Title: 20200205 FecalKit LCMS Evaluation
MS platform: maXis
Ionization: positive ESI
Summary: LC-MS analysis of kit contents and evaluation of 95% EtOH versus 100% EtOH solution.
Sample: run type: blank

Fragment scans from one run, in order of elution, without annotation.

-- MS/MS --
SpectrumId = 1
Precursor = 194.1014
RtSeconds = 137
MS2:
194.0996 -> I=100
135.0189 -> I=51
130.9775 -> I=35
174.9576 -> I=14
138.9746 -> I=13
165.0382 -> I=8
148.9846 -> I=8
154.9417 -> I=7
153.9225 -> I=6
164.9643 -> I=5

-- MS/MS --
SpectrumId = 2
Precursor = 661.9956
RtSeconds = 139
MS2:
659.9847 -> I=100
622.0273 -> I=27
602.0200 -> I=15
301.7778 -> I=13
411.2612 -> I=13
661.9890 -> I=12
284.8934 -> I=12
432.2450 -> I=12
597.1238 -> I=11
127.0573 -> I=11

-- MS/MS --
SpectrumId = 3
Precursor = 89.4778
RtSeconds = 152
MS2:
86.9722 -> I=100
77.9693 -> I=33
82.9683 -> I=21

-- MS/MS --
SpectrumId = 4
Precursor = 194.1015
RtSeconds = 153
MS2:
194.1016 -> I=100
135.0232 -> I=10
125.9510 -> I=9
128.9187 -> I=9
130.9739 -> I=8
148.9852 -> I=5
185.0303 -> I=4

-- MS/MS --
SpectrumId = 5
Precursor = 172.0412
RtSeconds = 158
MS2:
131.9796 -> I=100
149.9902 -> I=70
131.9055 -> I=39
87.9825 -> I=13
127.0555 -> I=12
125.0660 -> I=11
83.0549 -> I=9
158.0153 -> I=9
88.9214 -> I=9
85.9301 -> I=7

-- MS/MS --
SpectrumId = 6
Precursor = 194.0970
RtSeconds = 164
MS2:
194.0992 -> I=100
135.0178 -> I=48
142.9875 -> I=9
151.9275 -> I=8
148.9943 -> I=8
181.0401 -> I=7
151.9448 -> I=6
170.9518 -> I=4

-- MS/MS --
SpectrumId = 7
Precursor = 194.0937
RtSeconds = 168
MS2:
152.9294 -> I=100
135.0206 -> I=73
164.9899 -> I=34
180.8874 -> I=34
184.9710 -> I=32
148.9854 -> I=31
153.8871 -> I=29
179.9101 -> I=27
140.9895 -> I=26
107.9301 -> I=23

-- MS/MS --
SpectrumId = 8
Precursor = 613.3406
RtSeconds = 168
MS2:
613.3429 -> I=100
290.8644 -> I=10
535.4496 -> I=9
284.8501 -> I=9
385.8721 -> I=8
295.3613 -> I=7
376.8205 -> I=7
569.0804 -> I=7
558.7477 -> I=7
505.3725 -> I=7

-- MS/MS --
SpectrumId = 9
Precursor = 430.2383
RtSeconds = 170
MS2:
430.2350 -> I=100
216.1055 -> I=44
159.0423 -> I=16
255.1523 -> I=12
351.3316 -> I=12
428.2319 -> I=12
368.8882 -> I=11
158.9044 -> I=11
115.0101 -> I=10
294.8946 -> I=10

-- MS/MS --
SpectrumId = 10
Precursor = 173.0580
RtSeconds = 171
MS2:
131.9783 -> I=100
173.0576 -> I=35
149.9910 -> I=27
131.9054 -> I=19
84.9263 -> I=8
168.9892 -> I=7
87.9856 -> I=5
130.0101 -> I=4
125.9375 -> I=4
125.9626 -> I=4

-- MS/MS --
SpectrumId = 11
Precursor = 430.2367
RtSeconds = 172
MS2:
430.2399 -> I=100
216.1062 -> I=69
159.0437 -> I=19
123.0923 -> I=19
265.8682 -> I=6
178.0787 -> I=6
378.9558 -> I=6
390.1170 -> I=6
399.9415 -> I=5
419.7329 -> I=5

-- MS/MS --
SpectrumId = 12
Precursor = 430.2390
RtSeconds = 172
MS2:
430.2386 -> I=100
216.1055 -> I=56
217.1140 -> I=12
123.0936 -> I=10
344.3091 -> I=9
383.1230 -> I=8
409.9632 -> I=8
156.0426 -> I=7
159.0448 -> I=7
310.8993 -> I=7

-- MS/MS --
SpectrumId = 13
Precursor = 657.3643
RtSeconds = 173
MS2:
657.3716 -> I=100
622.0316 -> I=27
398.8570 -> I=20
530.9593 -> I=18
346.9624 -> I=17
278.8748 -> I=16
330.9035 -> I=14
500.9079 -> I=14
560.5110 -> I=14
436.8591 -> I=13

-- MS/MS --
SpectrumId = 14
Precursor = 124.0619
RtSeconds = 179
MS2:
124.0600 -> I=100
77.0066 -> I=10
102.9287 -> I=9
81.0382 -> I=9
113.9398 -> I=9
84.0143 -> I=6
84.9277 -> I=5

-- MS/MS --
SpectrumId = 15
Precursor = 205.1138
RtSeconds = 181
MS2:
205.1109 -> I=100
178.0992 -> I=46
194.9946 -> I=11
112.9636 -> I=10
179.9226 -> I=8
112.0096 -> I=8
120.9952 -> I=7
131.9213 -> I=6
147.0200 -> I=6
115.9286 -> I=6

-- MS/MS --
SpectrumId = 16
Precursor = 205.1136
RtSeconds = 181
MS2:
205.1131 -> I=100
84.9299 -> I=13
178.0950 -> I=9
160.0353 -> I=8
136.1761 -> I=8
164.0105 -> I=8
172.0310 -> I=7
99.9556 -> I=7
145.9746 -> I=6
200.8057 -> I=6

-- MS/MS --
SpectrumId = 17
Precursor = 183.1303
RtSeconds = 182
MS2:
141.9336 -> I=100
97.9393 -> I=39
159.9476 -> I=36
183.1308 -> I=19
157.1213 -> I=18
138.9827 -> I=18
142.9798 -> I=18
143.0660 -> I=15
124.9970 -> I=14
158.9489 -> I=13

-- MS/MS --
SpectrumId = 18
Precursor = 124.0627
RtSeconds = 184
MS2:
124.0603 -> I=100
84.9274 -> I=34
95.9308 -> I=13
95.0060 -> I=12
109.9165 -> I=12
81.9073 -> I=10
89.9128 -> I=9
116.9478 -> I=8
106.0216 -> I=6

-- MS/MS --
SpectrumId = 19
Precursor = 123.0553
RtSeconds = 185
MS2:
113.9374 -> I=100
123.0571 -> I=48
99.9199 -> I=35
89.9146 -> I=18
113.9184 -> I=18
103.9801 -> I=15
83.0288 -> I=14
115.9149 -> I=14
102.9384 -> I=12
111.9402 -> I=12

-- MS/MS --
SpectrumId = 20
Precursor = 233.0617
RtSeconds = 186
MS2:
233.0619 -> I=100
192.9228 -> I=18
225.0304 -> I=13
192.0758 -> I=12
213.0634 -> I=11
171.0140 -> I=11
219.9060 -> I=10
190.0293 -> I=10
179.1248 -> I=9
212.9613 -> I=9

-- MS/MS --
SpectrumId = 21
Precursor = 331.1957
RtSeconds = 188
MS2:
331.1979 -> I=100
236.8775 -> I=18
303.1074 -> I=18
298.8687 -> I=17
226.0179 -> I=16
197.8584 -> I=16
103.0003 -> I=15
284.8809 -> I=15
232.9010 -> I=15
219.9543 -> I=14

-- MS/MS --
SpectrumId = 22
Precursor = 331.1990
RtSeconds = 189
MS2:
331.2032 -> I=100
97.0350 -> I=22
244.9540 -> I=19
288.1402 -> I=19
300.9937 -> I=18
173.0271 -> I=16
146.8959 -> I=15
255.9675 -> I=15
227.0475 -> I=15
282.9118 -> I=15

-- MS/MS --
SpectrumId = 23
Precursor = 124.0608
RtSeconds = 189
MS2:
124.0603 -> I=100
84.9288 -> I=15
113.9387 -> I=13
115.9149 -> I=5
99.9292 -> I=5
117.9311 -> I=5
103.9786 -> I=3
122.0670 -> I=3

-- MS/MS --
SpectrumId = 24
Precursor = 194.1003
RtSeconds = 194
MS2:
194.1006 -> I=100
135.0176 -> I=33
135.9844 -> I=13
120.9995 -> I=11
155.9551 -> I=11
170.9561 -> I=10
130.9745 -> I=9
108.9329 -> I=8
127.9106 -> I=8
148.9921 -> I=8

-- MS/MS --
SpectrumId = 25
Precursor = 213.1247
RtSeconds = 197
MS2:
213.1268 -> I=100
84.9283 -> I=72
125.9584 -> I=50
131.9051 -> I=27
127.0053 -> I=23
131.0019 -> I=19
143.9750 -> I=17
181.0663 -> I=17
197.0943 -> I=16
132.9030 -> I=13

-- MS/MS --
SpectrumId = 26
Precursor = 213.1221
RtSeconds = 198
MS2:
213.1246 -> I=100
84.9287 -> I=65
125.9615 -> I=57
161.9899 -> I=19
131.9050 -> I=18
195.1190 -> I=17
88.9228 -> I=14
129.0210 -> I=13
140.8950 -> I=12
111.0098 -> I=11

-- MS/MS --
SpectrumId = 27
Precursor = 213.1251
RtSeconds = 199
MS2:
213.1256 -> I=100
125.9600 -> I=54
143.9750 -> I=50
84.9296 -> I=34
134.9237 -> I=15
128.0055 -> I=14
161.9835 -> I=14
162.9344 -> I=12
174.9655 -> I=12
131.9051 -> I=11

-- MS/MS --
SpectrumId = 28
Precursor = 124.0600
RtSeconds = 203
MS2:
124.0617 -> I=100
108.9868 -> I=7
113.9364 -> I=7
84.9287 -> I=6
81.9081 -> I=3

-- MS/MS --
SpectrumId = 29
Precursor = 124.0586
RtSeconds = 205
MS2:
124.0622 -> I=100
83.0296 -> I=14
113.9404 -> I=9
84.9302 -> I=7
82.9560 -> I=6

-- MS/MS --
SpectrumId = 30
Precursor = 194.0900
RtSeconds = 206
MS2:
135.0193 -> I=100
179.0067 -> I=27
84.9303 -> I=19
164.9638 -> I=17
178.9675 -> I=17
175.0462 -> I=14
142.9477 -> I=13
172.0527 -> I=12
126.9560 -> I=12
135.0952 -> I=11

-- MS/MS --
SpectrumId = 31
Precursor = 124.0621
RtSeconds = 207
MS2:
124.0621 -> I=100
82.0077 -> I=11
84.9331 -> I=8
105.9756 -> I=4
113.9368 -> I=4

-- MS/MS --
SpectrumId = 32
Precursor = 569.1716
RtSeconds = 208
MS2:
569.1710 -> I=100
398.1190 -> I=52
291.0762 -> I=27
213.0978 -> I=20
446.0844 -> I=19
227.1120 -> I=18
334.2997 -> I=17
351.0735 -> I=17
528.9727 -> I=17
212.0709 -> I=16

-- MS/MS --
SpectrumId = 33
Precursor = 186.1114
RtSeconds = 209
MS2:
145.0817 -> I=100
163.0932 -> I=81
181.9338 -> I=25
162.9839 -> I=22
181.1038 -> I=22
128.9301 -> I=20
74.9935 -> I=19
145.9092 -> I=18
143.9346 -> I=17
125.9638 -> I=15

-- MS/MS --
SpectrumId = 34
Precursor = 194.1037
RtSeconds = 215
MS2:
194.1002 -> I=100
84.9292 -> I=25
135.0183 -> I=24
118.9809 -> I=13
133.0158 -> I=13
172.0375 -> I=12
129.0014 -> I=11
82.9907 -> I=11
171.0536 -> I=10
174.0459 -> I=10

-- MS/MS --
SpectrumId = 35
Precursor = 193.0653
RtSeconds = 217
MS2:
135.0192 -> I=100
149.9910 -> I=34
134.9162 -> I=19
148.9914 -> I=18
121.0467 -> I=17
170.9499 -> I=17
84.9276 -> I=16
133.0059 -> I=16
136.0242 -> I=12
152.9284 -> I=12

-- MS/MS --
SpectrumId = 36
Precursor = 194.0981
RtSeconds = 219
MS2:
194.0990 -> I=100
135.0197 -> I=58
114.9824 -> I=13
136.0224 -> I=11
170.9674 -> I=11
99.9596 -> I=10
127.9827 -> I=10
148.9912 -> I=9
154.9367 -> I=9
100.9588 -> I=6

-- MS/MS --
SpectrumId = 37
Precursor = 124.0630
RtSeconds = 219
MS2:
124.0610 -> I=100
84.9288 -> I=11
94.0330 -> I=6
99.9179 -> I=5

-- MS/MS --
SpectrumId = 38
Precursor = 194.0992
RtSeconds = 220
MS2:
194.0993 -> I=100
135.0172 -> I=49
135.0551 -> I=15
148.9897 -> I=14
97.9621 -> I=13
89.0278 -> I=8
101.0153 -> I=7
170.9343 -> I=7
180.0321 -> I=7
169.9583 -> I=7

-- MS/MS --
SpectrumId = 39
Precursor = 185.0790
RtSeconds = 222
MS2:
163.0942 -> I=100
145.0801 -> I=75
101.9236 -> I=39
74.9940 -> I=31
161.9994 -> I=22
117.9512 -> I=22
185.0815 -> I=20
142.9577 -> I=19
158.9041 -> I=17
134.9169 -> I=17

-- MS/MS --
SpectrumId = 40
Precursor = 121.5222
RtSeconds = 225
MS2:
84.9292 -> I=100
103.9806 -> I=69
97.9840 -> I=67
113.9367 -> I=58
81.9081 -> I=49
79.9093 -> I=44
105.0165 -> I=44
106.9898 -> I=41
105.0435 -> I=40
99.9183 -> I=31

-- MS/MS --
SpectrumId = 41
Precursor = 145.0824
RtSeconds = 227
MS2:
103.9803 -> I=100
121.9947 -> I=54
105.9759 -> I=40
84.9269 -> I=31
131.9364 -> I=21
74.9943 -> I=10
121.9387 -> I=10
125.9621 -> I=9
121.0403 -> I=9
101.9855 -> I=9

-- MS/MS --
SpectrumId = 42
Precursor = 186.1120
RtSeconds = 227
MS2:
163.0948 -> I=100
145.0807 -> I=80
186.1122 -> I=40
127.0687 -> I=38
99.0354 -> I=16
89.0101 -> I=16
164.0965 -> I=15
163.9181 -> I=14
161.9845 -> I=10
147.0601 -> I=9

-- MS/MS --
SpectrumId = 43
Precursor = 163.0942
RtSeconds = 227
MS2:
140.0344 -> I=100
163.0912 -> I=65
126.0204 -> I=60
131.0291 -> I=54
128.0237 -> I=53
152.0421 -> I=52
149.0456 -> I=46
119.0173 -> I=43
86.9452 -> I=41
121.9504 -> I=37

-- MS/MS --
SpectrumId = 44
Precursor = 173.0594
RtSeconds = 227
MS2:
131.9789 -> I=100
149.9927 -> I=49
173.0574 -> I=39
131.9053 -> I=26
87.9840 -> I=13
170.0560 -> I=9
118.8838 -> I=9
90.8714 -> I=9
151.0069 -> I=8
138.0217 -> I=8

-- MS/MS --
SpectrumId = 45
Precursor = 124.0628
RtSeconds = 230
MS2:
124.0604 -> I=100
113.9347 -> I=9
84.9294 -> I=8
115.9171 -> I=7
105.9757 -> I=7
81.9077 -> I=6
116.9431 -> I=4
114.9359 -> I=4

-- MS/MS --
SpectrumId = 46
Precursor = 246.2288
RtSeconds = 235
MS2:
246.2276 -> I=100
124.0608 -> I=22
145.9466 -> I=12
228.2147 -> I=12
106.0603 -> I=10
202.0505 -> I=10
204.9854 -> I=9
224.9641 -> I=9
102.0662 -> I=8
148.9916 -> I=8

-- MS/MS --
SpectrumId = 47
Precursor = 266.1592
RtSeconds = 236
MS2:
266.1602 -> I=100
175.0008 -> I=10
205.0667 -> I=7
137.9408 -> I=7
242.9471 -> I=7
224.9482 -> I=7
84.9324 -> I=7
179.0918 -> I=7
237.0501 -> I=7
99.0519 -> I=6

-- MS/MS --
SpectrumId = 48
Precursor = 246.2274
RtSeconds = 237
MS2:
246.2284 -> I=100
124.0627 -> I=11
228.2163 -> I=4
228.1764 -> I=2
88.0433 -> I=2
237.0057 -> I=2
226.1584 -> I=2
115.0165 -> I=1
84.0575 -> I=1
104.0656 -> I=1

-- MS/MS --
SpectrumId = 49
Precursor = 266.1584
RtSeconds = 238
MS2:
266.1598 -> I=100
183.9856 -> I=19
222.9778 -> I=15
90.9451 -> I=14
227.8391 -> I=13
119.0487 -> I=12
198.8911 -> I=12
231.0559 -> I=11
84.9312 -> I=11
133.8996 -> I=11

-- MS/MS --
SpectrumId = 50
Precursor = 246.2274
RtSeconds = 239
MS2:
246.2283 -> I=100
124.0616 -> I=12
184.1870 -> I=4
88.0435 -> I=4
228.2186 -> I=4
130.9766 -> I=4
174.0692 -> I=2
169.0615 -> I=2
167.0147 -> I=2
216.0494 -> I=2

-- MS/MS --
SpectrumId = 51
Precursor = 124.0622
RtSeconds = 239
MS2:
124.0603 -> I=100
84.9309 -> I=20
99.9996 -> I=8
117.9092 -> I=7
82.9067 -> I=7
97.9035 -> I=7
114.9328 -> I=7
83.0279 -> I=5
105.9721 -> I=5
99.9225 -> I=3

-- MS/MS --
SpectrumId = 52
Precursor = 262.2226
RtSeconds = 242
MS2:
262.2256 -> I=100
214.1958 -> I=38
210.9461 -> I=23
258.8698 -> I=16
236.9350 -> I=15
184.8108 -> I=14
231.9698 -> I=14
95.0570 -> I=13
243.0364 -> I=13
158.9792 -> I=13

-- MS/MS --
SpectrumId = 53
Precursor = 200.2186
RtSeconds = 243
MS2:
200.2195 -> I=100
135.9387 -> I=14
137.0707 -> I=14
176.9663 -> I=13
142.9755 -> I=12
189.9614 -> I=12
156.0190 -> I=11
97.0355 -> I=11
117.9283 -> I=11
135.0920 -> I=9

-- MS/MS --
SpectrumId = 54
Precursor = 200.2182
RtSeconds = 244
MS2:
200.2202 -> I=100
143.9565 -> I=15
189.9416 -> I=13
116.1175 -> I=11
141.9120 -> I=11
140.9013 -> I=10
171.1258 -> I=10
117.1178 -> I=9
159.9398 -> I=9
135.9242 -> I=8

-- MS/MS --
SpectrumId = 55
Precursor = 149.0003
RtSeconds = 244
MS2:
149.0006 -> I=100
121.0017 -> I=14
131.9808 -> I=11
130.9787 -> I=5
93.0039 -> I=3
96.9967 -> I=2
87.9849 -> I=2
108.9329 -> I=2
122.0072 -> I=2
110.8827 -> I=2

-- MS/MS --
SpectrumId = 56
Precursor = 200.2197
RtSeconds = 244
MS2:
200.2173 -> I=100
132.9513 -> I=14
128.9254 -> I=13
169.9177 -> I=12
187.9402 -> I=12
153.9525 -> I=11
141.0666 -> I=10
154.9691 -> I=10
164.9142 -> I=9
146.9153 -> I=8

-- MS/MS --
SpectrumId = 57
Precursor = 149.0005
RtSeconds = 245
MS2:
149.0002 -> I=100
121.0029 -> I=22
108.9570 -> I=7
131.0114 -> I=7
84.9271 -> I=7
121.9400 -> I=7
93.0035 -> I=6
87.9881 -> I=6
111.0167 -> I=6
122.0014 -> I=6

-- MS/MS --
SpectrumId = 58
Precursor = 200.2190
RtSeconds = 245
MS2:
200.2193 -> I=100
128.9273 -> I=12
116.1192 -> I=12
117.9101 -> I=9
181.9657 -> I=9
158.9385 -> I=8
166.9498 -> I=7
126.9840 -> I=6
114.9236 -> I=6
162.9013 -> I=5

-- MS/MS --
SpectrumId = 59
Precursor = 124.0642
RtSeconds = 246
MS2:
124.0606 -> I=100
84.9286 -> I=15
83.0292 -> I=11
103.9853 -> I=4
109.9165 -> I=4
99.9165 -> I=4
105.9740 -> I=4
113.1548 -> I=3
115.9121 -> I=3

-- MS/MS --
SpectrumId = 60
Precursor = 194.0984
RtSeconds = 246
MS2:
194.0993 -> I=100
135.0194 -> I=31
189.0124 -> I=8
170.9507 -> I=8
171.0570 -> I=8
84.9271 -> I=7
99.9594 -> I=7
170.9190 -> I=7
152.9323 -> I=6
169.9624 -> I=6
